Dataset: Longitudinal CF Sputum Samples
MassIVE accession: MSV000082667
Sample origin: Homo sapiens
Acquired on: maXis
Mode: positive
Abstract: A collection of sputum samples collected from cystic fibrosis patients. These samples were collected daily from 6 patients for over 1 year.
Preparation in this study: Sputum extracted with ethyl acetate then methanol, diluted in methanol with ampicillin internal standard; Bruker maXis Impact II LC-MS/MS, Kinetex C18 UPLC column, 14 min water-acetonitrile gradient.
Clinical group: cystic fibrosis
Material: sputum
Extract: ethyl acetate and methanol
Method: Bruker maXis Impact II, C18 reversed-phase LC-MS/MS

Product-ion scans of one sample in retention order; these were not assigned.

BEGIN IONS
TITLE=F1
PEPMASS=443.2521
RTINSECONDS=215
70.0600 441
72.0758 80
84.0757 74
86.0917 596
102.0508 112
110.0676 152
120.0772 64
127.0845 63
129.1005 255
136.0745 114
142.0830 75
169.1337 67
173.1291 77
186.1209 104
187.1090 150
187.1359 116
200.1375 132
201.1207 71
215.1378 999
216.1416 109
229.1559 320
235.1177 62
END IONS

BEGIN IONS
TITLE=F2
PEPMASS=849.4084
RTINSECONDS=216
110.0693 291
189.1181 70
213.0840 109
215.1368 72
290.1765 59
314.1337 137
314.1758 154
320.1706 86
321.1698 63
348.1685 810
349.1707 115
484.2416 60
502.2503 465
503.2507 193
560.2418 173
621.2953 103
643.2830 63
661.2898 148
662.2818 61
808.0045 176
831.3952 124
849.4086 999
END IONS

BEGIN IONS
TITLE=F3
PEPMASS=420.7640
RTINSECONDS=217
70.0599 267
84.0773 232
86.0920 999
102.0508 108
120.0777 136
127.0838 137
129.0997 395
130.0838 160
136.0727 111
147.1098 138
155.0791 484
187.1417 115
199.1796 309
218.1497 184
256.1327 135
284.1248 773
285.1244 112
300.1569 120
307.6784 142
331.2337 102
369.2139 116
397.2080 149
END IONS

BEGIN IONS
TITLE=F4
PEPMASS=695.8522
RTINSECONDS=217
70.0610 113
86.0918 146
110.0679 235
113.0672 99
115.0835 137
199.0724 121
215.1375 401
216.0970 401
244.0932 999
245.0937 96
254.1483 143
271.1729 101
352.2001 212
356.1468 274
357.1759 331
465.2075 178
493.2065 257
494.2073 103
497.2373 93
536.2469 114
564.2365 228
663.3129 137
END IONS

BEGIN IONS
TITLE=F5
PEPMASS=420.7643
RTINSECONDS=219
70.0592 221
72.0745 91
84.0758 176
86.0922 999
110.0673 149
120.0778 90
127.0831 110
129.0993 272
130.0822 160
143.1158 229
147.1093 178
155.0792 655
187.0703 137
199.1801 287
218.1488 341
256.1294 115
284.1237 700
285.1274 93
300.1549 147
307.6796 131
369.2152 125
397.2113 154
END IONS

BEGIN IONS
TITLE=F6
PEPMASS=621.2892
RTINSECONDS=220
70.0602 251
86.0937 216
129.0984 461
133.0566 266
136.0729 198
201.1219 379
215.1361 210
217.0817 999
226.1534 372
229.1177 243
237.1216 491
245.0773 691
265.1181 335
286.1399 350
328.1125 551
346.1248 394
355.1961 446
477.9871 250
502.2734 195
537.2665 207
540.0079 429
558.0224 202
END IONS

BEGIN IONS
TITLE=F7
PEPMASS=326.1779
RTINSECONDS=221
70.0595 233
74.0559 498
84.0395 194
86.0917 376
110.0692 94
112.0846 405
120.0767 260
141.1010 140
145.0948 92
175.1175 419
185.1011 131
189.0853 109
201.1229 999
229.1173 95
253.1661 284
262.1528 95
263.1357 95
288.2017 469
289.2079 96
305.1612 436
306.1654 95
322.1868 278
END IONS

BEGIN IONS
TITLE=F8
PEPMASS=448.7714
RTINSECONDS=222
70.0599 339
84.0399 360
86.0918 923
102.0506 357
110.0664 233
112.0844 491
115.0826 210
120.0795 204
129.0971 254
197.1281 199
239.1494 240
240.1427 206
251.1125 211
268.1406 663
304.1595 191
327.7084 430
353.2342 286
381.2280 304
392.2303 999
392.7301 596
403.2314 265
448.7716 503
END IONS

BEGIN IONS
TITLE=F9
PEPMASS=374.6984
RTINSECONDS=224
70.0602 393
84.0398 157
84.0758 264
86.0914 242
88.0345 187
102.0501 259
120.0776 456
129.0997 999
130.0660 78
136.0356 70
139.0461 69
154.0450 61
157.0583 98
172.0577 104
181.0571 252
199.0726 65
217.0838 166
229.1546 885
269.0928 103
286.1554 63
311.1016 63
357.2494 96
END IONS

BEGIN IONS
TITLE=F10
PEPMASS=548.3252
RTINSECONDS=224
70.0596 72
86.0925 387
102.0499 154
110.0689 84
132.0989 145
136.0706 140
145.0945 580
173.0902 999
183.1491 76
197.1263 130
199.1826 105
201.1209 169
215.1377 290
243.1349 97
244.1669 84
245.1853 91
274.1436 72
284.1299 79
302.1341 672
303.1390 94
325.1915 84
403.2348 72
END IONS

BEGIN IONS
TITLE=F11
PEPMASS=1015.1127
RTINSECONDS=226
126.0521 96
129.1002 66
138.0524 146
144.0619 116
151.0363 67
167.0329 251
179.0304 76
186.0754 287
197.0428 150
204.0862 223
215.1399 107
226.1532 270
229.1177 110
256.0818 110
274.0923 999
275.0953 125
292.1031 343
327.2032 87
366.1403 110
440.2912 128
753.4089 79
819.9008 83
END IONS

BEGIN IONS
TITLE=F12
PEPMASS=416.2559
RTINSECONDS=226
70.0604 468
84.0754 193
86.0919 793
102.0509 166
110.0680 363
112.0845 168
127.0840 174
129.0989 634
155.0807 289
156.0748 925
157.0786 189
157.1061 440
200.1389 271
201.1265 191
225.1705 404
242.1978 507
270.1950 552
284.1236 516
284.1724 167
355.2016 215
355.2823 999
383.2774 765
END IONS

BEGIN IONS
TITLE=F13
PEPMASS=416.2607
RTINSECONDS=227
70.0600 410
84.0761 217
86.0923 603
110.0680 625
112.0818 182
129.0999 699
155.0792 225
156.0752 999
157.1064 316
183.1492 161
187.0697 175
200.1389 170
225.1725 408
242.1974 312
253.1648 148
270.1918 421
284.1242 413
284.1726 155
355.2826 799
356.2835 149
383.2780 516
384.2822 152
END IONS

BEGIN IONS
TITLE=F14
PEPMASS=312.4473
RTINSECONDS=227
70.0602 633
84.0770 172
86.0926 682
110.0678 841
112.0830 333
120.0788 167
127.0830 124
129.0997 380
155.0793 171
156.0747 999
157.1065 410
159.0750 172
183.1474 221
187.0714 180
200.1389 103
225.1706 207
231.1219 156
242.1968 722
269.2087 123
270.1917 430
284.1251 221
300.1541 119
END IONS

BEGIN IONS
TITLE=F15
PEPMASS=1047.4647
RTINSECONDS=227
129.1006 240
213.0886 61
244.1276 117
274.0903 61
344.1289 79
345.1335 66
373.1734 83
415.1640 156
470.2273 87
543.2626 47
544.2121 179
585.2543 141
640.2980 76
657.2964 68
675.3001 362
676.3069 161
716.2894 92
787.3301 90
916.3654 154
917.3672 48
1029.4441 54
1047.4655 999
END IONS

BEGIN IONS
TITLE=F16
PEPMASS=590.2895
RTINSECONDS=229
70.0597 103
86.0916 102
102.0514 102
110.0681 89
136.0726 999
137.0754 92
165.0519 161
182.0804 520
183.1480 126
193.0976 182
211.1425 87
222.0874 80
239.1086 652
240.1159 74
265.1192 78
293.1137 88
322.1516 379
340.1625 386
341.1672 65
348.1678 85
421.2213 205
439.2316 243
END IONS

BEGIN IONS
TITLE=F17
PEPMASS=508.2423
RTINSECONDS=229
70.0608 150
84.0766 129
86.0920 533
88.0342 173
110.0681 137
129.0971 177
136.0720 187
157.0595 172
159.0909 231
166.0853 267
184.0707 524
185.0553 283
201.1241 400
202.0829 634
213.0490 109
230.0772 999
231.0824 149
251.0995 120
263.1400 138
279.1720 130
284.1257 172
343.1562 182
END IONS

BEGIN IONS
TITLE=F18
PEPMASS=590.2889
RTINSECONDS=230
70.0594 124
86.0924 130
102.0513 232
110.0679 182
120.0776 154
136.0724 999
165.0536 218
166.0582 83
172.0695 105
182.0798 354
193.0974 150
195.0848 114
201.1236 114
235.1097 170
239.1116 486
263.1043 131
265.1147 91
296.1369 111
322.1542 200
340.1629 256
421.2215 153
439.2307 178
END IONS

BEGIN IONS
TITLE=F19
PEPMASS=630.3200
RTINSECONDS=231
70.0607 102
84.0395 56
84.0761 122
86.0925 63
101.0667 51
119.0445 65
120.0787 59
129.0995 295
136.0730 999
137.0770 122
155.0808 76
187.1055 62
226.1180 106
240.1337 102
265.1173 128
281.1502 146
283.1438 57
288.0826 66
293.1132 65
421.2098 60
566.2641 57
584.2762 77
END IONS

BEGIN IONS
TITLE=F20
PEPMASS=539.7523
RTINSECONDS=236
70.0601 324
84.0386 184
86.0928 283
101.0651 195
110.0687 195
120.0788 176
129.0985 100
136.0731 369
146.0566 167
159.0894 191
183.1485 246
188.0699 999
189.0747 130
205.0972 210
215.1383 127
226.1188 219
235.1201 499
345.1672 554
346.1755 122
355.1635 112
363.1708 107
492.2241 223
END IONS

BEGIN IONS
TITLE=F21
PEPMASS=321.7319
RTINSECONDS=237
84.0770 171
86.0916 999
110.0668 79
129.0993 147
130.0829 213
132.0959 45
143.1151 364
147.1120 277
185.1622 55
199.1790 243
207.0825 53
208.0696 40
225.0950 262
227.1720 82
228.1755 72
246.1809 125
END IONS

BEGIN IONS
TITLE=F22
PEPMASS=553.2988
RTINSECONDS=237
70.0606 102
72.0756 131
86.0918 367
113.0676 167
115.0818 121
116.0673 234
120.0758 141
129.0996 325
130.0848 92
155.0789 78
156.0976 82
166.0854 179
201.1227 999
202.1280 158
229.1183 224
229.1520 119
297.1561 917
298.1574 143
306.1460 325
325.1529 268
326.1523 67
369.1775 70
END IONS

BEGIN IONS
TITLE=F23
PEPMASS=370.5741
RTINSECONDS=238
70.0602 604
84.0759 231
86.0918 999
102.0510 157
112.0831 308
127.0838 248
129.0998 311
130.0824 189
147.1108 212
155.0794 717
157.1059 514
159.0749 175
183.1475 182
187.0705 204
218.1493 217
225.1702 524
242.1973 673
269.2077 196
270.1920 545
284.1241 589
355.2820 839
356.2852 166
END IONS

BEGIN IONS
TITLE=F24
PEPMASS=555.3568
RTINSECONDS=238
84.0761 426
86.0920 962
102.0507 267
129.0997 904
130.0834 521
147.1102 817
155.0794 328
201.1228 545
218.1487 828
225.1701 410
229.1568 250
253.1642 237
284.1250 698
297.1558 837
325.1530 447
366.2522 259
383.2757 363
468.3662 569
479.3351 243
496.3622 999
497.3614 247
555.3538 844
END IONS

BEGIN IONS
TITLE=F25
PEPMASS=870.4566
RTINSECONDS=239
186.0851 92
213.0876 247
270.1083 238
285.1561 117
287.1350 390
370.1760 221
380.1572 123
398.1683 999
399.1705 202
469.2445 172
480.2086 103
497.2380 522
498.2371 138
611.3112 96
622.2833 119
626.2784 86
628.3319 956
629.3362 365
640.2919 200
721.3486 87
739.3603 159
870.4562 134
END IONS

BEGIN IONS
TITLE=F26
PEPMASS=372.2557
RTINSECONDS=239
70.0612 238
84.0763 122
86.0917 645
112.0834 291
127.0839 119
129.0997 248
130.0836 192
147.1104 180
155.0791 450
157.1067 524
159.0742 140
183.1475 213
187.0700 200
218.1485 236
225.1703 444
242.1975 622
256.1286 130
269.2088 117
270.1927 544
284.1238 649
355.2824 999
356.2859 200
END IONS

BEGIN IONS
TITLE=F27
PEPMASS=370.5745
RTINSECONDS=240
70.0597 561
84.0772 167
86.0918 814
102.0500 91
112.0827 304
127.0834 203
129.0989 209
130.0839 201
147.1093 189
155.0794 587
157.1064 529
183.1485 175
187.0704 192
218.1507 273
225.1704 444
242.1957 572
256.1292 177
269.2087 204
270.1925 531
284.1236 618
355.2817 999
356.2842 159
END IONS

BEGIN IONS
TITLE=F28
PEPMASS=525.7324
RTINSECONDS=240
84.0763 356
86.0923 297
87.0503 161
104.0491 353
120.0775 153
129.0997 999
130.0621 673
132.0778 137
159.0892 865
169.0740 442
170.0586 298
171.0881 134
199.0854 285
203.0637 113
219.0779 136
231.0601 194
239.0805 165
240.1341 379
256.1087 175
260.1973 382
273.1346 506
497.1303 154
END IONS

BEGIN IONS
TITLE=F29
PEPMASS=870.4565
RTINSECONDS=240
186.0878 160
213.0880 257
215.1388 194
270.1081 229
287.1336 475
370.1728 257
380.1575 106
398.1687 999
399.1702 236
469.2430 160
480.2108 114
497.2364 630
498.2346 204
527.2119 110
610.3203 106
611.3063 117
628.3317 948
629.3340 261
630.3325 105
640.2917 166
739.3616 195
870.4551 119
END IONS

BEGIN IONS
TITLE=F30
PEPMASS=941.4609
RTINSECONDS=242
136.0727 181
173.1252 98
183.1478 551
201.1261 119
211.1434 675
212.1471 110
239.1017 110
265.1176 122
293.1134 320
298.1749 245
350.1352 133
368.1472 109
374.2099 481
375.2097 107
411.2607 94
475.2580 192
503.2518 416
504.2592 95
531.2111 292
741.3454 999
742.3441 420
743.3492 136
END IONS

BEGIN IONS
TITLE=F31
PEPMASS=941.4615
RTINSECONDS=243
70.0604 121
136.0718 220
173.1282 141
183.1480 672
184.1526 131
201.1208 276
211.1447 999
212.1475 129
265.1211 173
293.1152 425
298.1747 223
346.2105 107
350.1420 150
368.1492 121
374.2064 512
475.2594 140
503.2526 485
531.2079 375
560.2723 193
741.3477 967
742.3521 317
743.3465 126
END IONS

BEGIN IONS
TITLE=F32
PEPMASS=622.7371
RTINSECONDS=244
86.0918 488
110.0668 447
120.0757 200
130.0632 212
136.0741 679
159.0844 247
231.0949 209
259.1014 253
305.1147 247
309.1321 253
331.9580 232
351.9651 214
393.9758 270
413.9875 235
415.9664 226
455.9852 320
475.9951 385
477.9904 652
540.0053 999
541.0034 361
558.0107 223
573.2053 212
END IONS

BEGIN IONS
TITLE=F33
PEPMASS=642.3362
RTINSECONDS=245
70.0599 889
84.0398 317
84.0762 289
86.0922 999
101.0669 222
102.0510 382
110.0682 514
112.0853 235
115.0837 184
120.0768 998
129.0995 495
136.0738 516
159.0890 370
201.1216 262
215.1395 243
229.1531 158
242.1155 195
308.1381 338
325.1617 226
343.1749 201
456.2592 354
642.3436 266
END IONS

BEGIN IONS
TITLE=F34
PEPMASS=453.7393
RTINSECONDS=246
86.0921 566
87.0504 233
88.0347 170
120.0778 999
143.0423 225
157.0580 166
167.0440 162
175.1174 229
184.0702 273
185.0547 280
201.1219 239
202.0809 333
230.0773 382
249.1237 299
251.1143 152
269.1245 223
271.1770 291
277.1179 178
288.2047 197
304.1614 371
417.2455 293
451.2307 629
END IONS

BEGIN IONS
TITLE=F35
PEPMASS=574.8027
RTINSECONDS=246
70.0603 553
86.0925 999
117.0633 235
120.0777 711
129.0989 391
157.0959 298
166.0854 695
185.0916 290
224.1029 248
226.1177 141
259.1416 161
273.1217 197
279.1736 182
307.1489 166
349.7007 141
363.6954 168
370.1725 289
406.2418 177
429.2133 204
498.2366 150
498.2662 140
516.2423 308
END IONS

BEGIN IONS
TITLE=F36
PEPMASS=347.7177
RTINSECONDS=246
84.0401 69
86.0919 619
87.0950 77
110.0677 764
111.0701 49
132.0988 137
138.0644 122
157.1319 68
176.1111 51
178.1326 244
206.1272 60
223.1555 922
224.1586 92
233.1372 72
234.1269 46
251.1498 999
252.1531 97
268.1776 79
299.1497 45
302.1627 191
344.1745 302
345.1761 55
END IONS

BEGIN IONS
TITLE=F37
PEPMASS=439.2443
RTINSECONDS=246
84.0770 83
86.0919 311
101.0675 151
120.0775 452
129.0987 119
130.0840 119
141.1007 138
147.1092 219
156.1000 137
183.1119 106
198.0834 111
201.1235 999
202.1260 92
225.1002 90
226.0801 139
229.1538 301
233.1654 85
234.1247 114
243.1090 157
260.1963 179
373.1506 99
390.1801 114
END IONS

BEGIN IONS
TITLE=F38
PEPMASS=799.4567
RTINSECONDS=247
86.0923 347
136.0712 96
185.1625 98
187.0709 227
187.1063 315
213.1593 81
215.1346 72
272.1593 84
284.2016 77
288.1554 133
300.1563 999
301.1577 118
371.2296 88
383.2276 72
399.2249 770
400.2299 179
401.2074 83
487.2467 69
512.3074 178
514.2952 117
613.3621 122
614.3588 91
END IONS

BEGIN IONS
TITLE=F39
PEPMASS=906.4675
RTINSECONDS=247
86.0910 30
120.0779 63
199.1068 29
230.0763 86
269.1264 55
277.1188 68
288.2024 45
343.1653 86
344.1614 41
385.1684 44
398.1968 31
490.2299 46
547.2911 43
564.3185 87
618.3175 30
677.4046 108
678.4025 45
758.3588 38
793.3835 158
794.3978 63
889.4395 40
906.4663 999
END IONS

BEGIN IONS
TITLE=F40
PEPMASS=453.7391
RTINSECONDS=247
86.0919 607
87.0506 242
88.0347 149
120.0770 999
121.0818 156
143.0419 173
157.0581 138
175.1172 215
184.0706 210
185.0551 221
201.1224 229
202.0817 247
230.0783 232
249.1197 214
251.1118 134
269.1237 189
271.1776 330
277.1195 146
288.2036 267
304.1615 254
417.2468 263
451.2336 578
END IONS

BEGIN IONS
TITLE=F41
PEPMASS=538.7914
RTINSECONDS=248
70.0616 135
84.0391 76
84.0768 101
86.0916 229
102.0546 81
110.0677 92
120.0779 999
121.0828 209
129.0990 137
136.0746 83
141.1000 79
169.0964 156
186.1222 80
215.1357 105
223.1539 114
233.1644 292
242.1487 94
243.1322 82
244.0945 131
261.1628 148
343.1665 77
344.1591 81
END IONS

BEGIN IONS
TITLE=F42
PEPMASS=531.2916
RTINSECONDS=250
70.0604 308
84.0409 114
86.0915 190
101.0662 106
112.0843 51
115.0852 61
120.0781 372
121.0825 70
129.0990 51
147.0746 50
169.1327 54
175.0716 58
201.1221 52
215.1380 999
216.1418 100
235.1081 53
314.1431 118
331.1738 71
362.2093 50
431.2359 50
442.2080 95
459.2336 170
END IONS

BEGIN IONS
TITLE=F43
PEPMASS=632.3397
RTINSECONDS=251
86.0919 115
130.0636 58
144.0795 74
159.0894 294
160.0937 46
170.0602 57
187.0856 141
200.1411 124
201.1220 86
202.0804 66
219.1342 75
227.1514 101
255.1514 164
272.1759 999
273.1800 197
283.1441 49
297.1578 73
300.1710 124
312.1721 89
315.1674 103
316.1676 45
632.3400 63
END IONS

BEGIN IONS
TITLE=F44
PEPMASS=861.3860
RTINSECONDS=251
70.0598 137
86.0924 204
112.0835 87
120.0777 236
130.0625 143
132.0777 45
136.0726 242
141.1004 100
159.0897 336
191.1161 47
850.1334 50
850.3848 76
850.6313 56
850.8807 58
853.8860 43
854.1357 73
854.3861 84
854.6406 64
856.6295 43
856.8808 54
857.3782 59
861.3840 999
END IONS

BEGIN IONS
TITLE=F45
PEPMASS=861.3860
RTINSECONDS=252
70.0597 128
86.0919 190
112.0839 73
115.0834 43
120.0773 236
130.0628 113
132.0786 40
136.0734 249
141.0990 71
159.0900 287
170.0580 43
850.1329 39
850.3785 48
850.6325 43
854.1387 76
854.3845 73
854.6382 48
856.6266 42
856.8807 45
857.1303 39
857.3808 37
861.3855 999
END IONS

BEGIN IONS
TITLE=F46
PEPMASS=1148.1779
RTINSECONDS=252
86.0904 37
130.0626 34
861.6382 41
1121.8558 36
1126.1897 48
1127.8625 40
1130.1550 38
1133.1812 37
1133.4957 68
1133.8413 80
1134.1565 35
1134.4916 111
1134.8492 39
1136.1824 50
1136.8286 37
1141.5000 42
1141.8358 131
1142.1686 65
1142.5010 171
1142.8342 123
1143.1742 64
1148.1779 999
END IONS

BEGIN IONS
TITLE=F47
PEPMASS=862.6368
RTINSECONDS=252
70.0599 58
86.0920 103
112.0831 46
120.0776 148
130.0620 71
136.0730 168
141.1002 51
159.0898 174
850.3850 52
850.6316 46
850.8804 41
854.1389 41
854.3853 61
854.8864 42
856.8785 44
857.1339 46
857.3839 46
860.8847 580
861.1355 999
862.6376 73
END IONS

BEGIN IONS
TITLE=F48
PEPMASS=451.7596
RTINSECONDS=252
70.0599 170
86.0918 428
87.0514 56
113.0679 119
120.0779 81
128.1039 72
173.1269 999
174.1307 96
185.0996 180
195.1119 130
201.1219 73
205.1188 69
209.1392 70
237.1348 323
254.1607 509
255.1618 96
259.1556 121
302.1716 170
332.1702 57
373.2350 152
384.2024 80
401.2307 143
END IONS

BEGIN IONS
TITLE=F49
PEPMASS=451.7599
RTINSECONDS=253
70.0604 200
86.0920 445
87.0513 72
112.0829 68
113.0675 98
120.0767 116
128.1047 87
173.1270 999
174.1289 130
185.1007 259
195.1118 106
201.1231 72
205.1182 56
212.1406 55
217.1312 59
237.1345 217
254.1611 549
259.1544 120
302.1708 154
373.2368 152
384.2055 96
401.2313 199
END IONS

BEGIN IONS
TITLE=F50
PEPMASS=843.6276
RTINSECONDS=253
70.0600 159
86.0920 191
101.0679 47
112.0834 84
115.0826 64
120.0777 220
130.0615 122
136.0733 239
141.1002 93
159.0891 326
170.0591 48
832.1254 45
832.3756 47
832.6182 63
836.1201 39
836.3775 60
836.6221 38
839.1196 47
839.3749 42
839.6071 40
839.8687 42
843.6259 999
END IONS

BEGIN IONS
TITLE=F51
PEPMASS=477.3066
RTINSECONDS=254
70.0609 123
86.0919 999
120.0779 150
127.0841 99
129.0979 86
130.0806 83
147.1095 114
155.0796 408
199.1794 788
200.1834 154
201.1223 82
218.1480 162
227.1758 260
256.1310 136
284.1248 607
285.1342 81
300.1577 162
331.2342 194
369.2165 86
397.2099 220
398.2062 97
440.2572 77
END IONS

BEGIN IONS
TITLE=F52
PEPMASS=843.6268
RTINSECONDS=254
70.0600 135
84.0404 43
86.0921 188
112.0835 85
115.0837 38
120.0778 256
130.0627 114
136.0730 199
141.1007 84
159.0903 287
160.0937 35
191.1178 33
832.3760 68
832.6233 53
832.8705 46
836.3752 43
836.6280 58
836.8792 33
837.1215 32
839.1226 51
839.3754 36
843.6265 999
END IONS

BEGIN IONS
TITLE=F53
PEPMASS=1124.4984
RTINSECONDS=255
159.0914 93
843.6342 64
1102.4993 82
1102.8503 56
1103.5000 61
1109.1653 71
1109.4862 59
1109.8239 139
1110.1462 162
1110.5066 128
1112.8246 128
1113.4735 132
1113.8513 61
1117.8345 70
1118.1658 191
1118.4934 313
1118.8278 235
1119.1655 140
1119.5011 96
1119.8193 71
1120.1569 63
1124.5002 999
END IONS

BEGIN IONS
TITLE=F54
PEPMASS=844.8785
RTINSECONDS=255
70.0600 76
86.0919 157
112.0833 52
120.0776 181
130.0618 64
136.0732 135
141.1005 46
159.0900 197
832.3688 55
832.6218 70
832.8703 58
836.3748 56
836.6304 52
839.1208 62
839.3705 52
843.1245 568
843.3759 999
844.8803 62
END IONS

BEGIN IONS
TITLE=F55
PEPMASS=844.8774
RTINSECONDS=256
70.0601 113
84.0403 63
86.0920 267
95.0561 46
112.0834 98
115.0822 82
120.0779 341
130.0611 140
136.0722 334
141.0998 67
159.0899 428
160.0930 60
346.1241 50
832.3727 65
832.6246 53
832.8741 42
836.3773 100
836.6368 62
839.1220 43
843.1258 526
843.3765 999
844.8776 86
END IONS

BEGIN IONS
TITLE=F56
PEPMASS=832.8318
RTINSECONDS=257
70.0611 125
86.0907 88
116.0765 41
143.1176 45
229.1544 999
230.1565 123
231.1540 51
245.0766 137
312.1623 62
340.1542 78
360.1058 68
409.1744 89
442.1600 73
455.1779 145
456.1713 43
541.2332 72
542.2313 51
584.2111 47
656.2424 46
699.2648 81
829.4302 41
END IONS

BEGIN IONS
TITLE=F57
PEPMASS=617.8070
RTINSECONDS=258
84.0749 157
86.0930 615
101.0644 216
102.0498 250
120.0781 289
129.0997 189
166.0851 163
186.1189 163
199.0751 140
201.1242 305
215.1380 229
217.0810 445
226.1536 218
230.0782 191
235.1067 161
241.0797 204
245.0764 999
289.9423 168
354.1748 144
358.1516 238
540.0055 339
558.0181 178
END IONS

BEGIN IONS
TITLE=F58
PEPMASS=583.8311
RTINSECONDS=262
70.0590 209
72.0756 212
84.0397 196
84.0771 326
86.0920 829
101.0671 193
102.0518 202
118.0820 181
129.0997 999
184.1084 162
186.1234 496
200.1007 270
212.1033 421
214.1167 169
226.1200 370
233.1486 191
314.1509 150
325.1881 238
385.2157 143
386.1774 245
413.2129 199
515.2208 263
END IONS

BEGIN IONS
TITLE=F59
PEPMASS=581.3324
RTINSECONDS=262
72.0749 147
84.0766 235
86.0914 601
118.0835 125
129.0991 999
186.1229 326
187.1399 119
200.1008 202
212.1036 293
214.1222 144
226.1201 244
229.1539 211
233.1487 119
297.1648 128
299.1732 184
299.2050 156
325.1870 287
386.1791 272
398.2801 165
515.2242 208
526.2902 143
547.7818 150
END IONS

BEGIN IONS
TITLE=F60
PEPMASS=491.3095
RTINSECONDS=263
70.0598 162
84.0400 155
86.0923 999
102.0504 251
112.0837 147
155.0799 321
157.1052 152
203.1382 232
215.1381 130
225.1712 581
242.1967 142
253.1662 364
256.1285 187
270.1937 142
284.1252 235
355.2828 368
366.2511 276
383.2781 392
451.3430 134
468.3674 636
469.3699 269
479.3348 167
END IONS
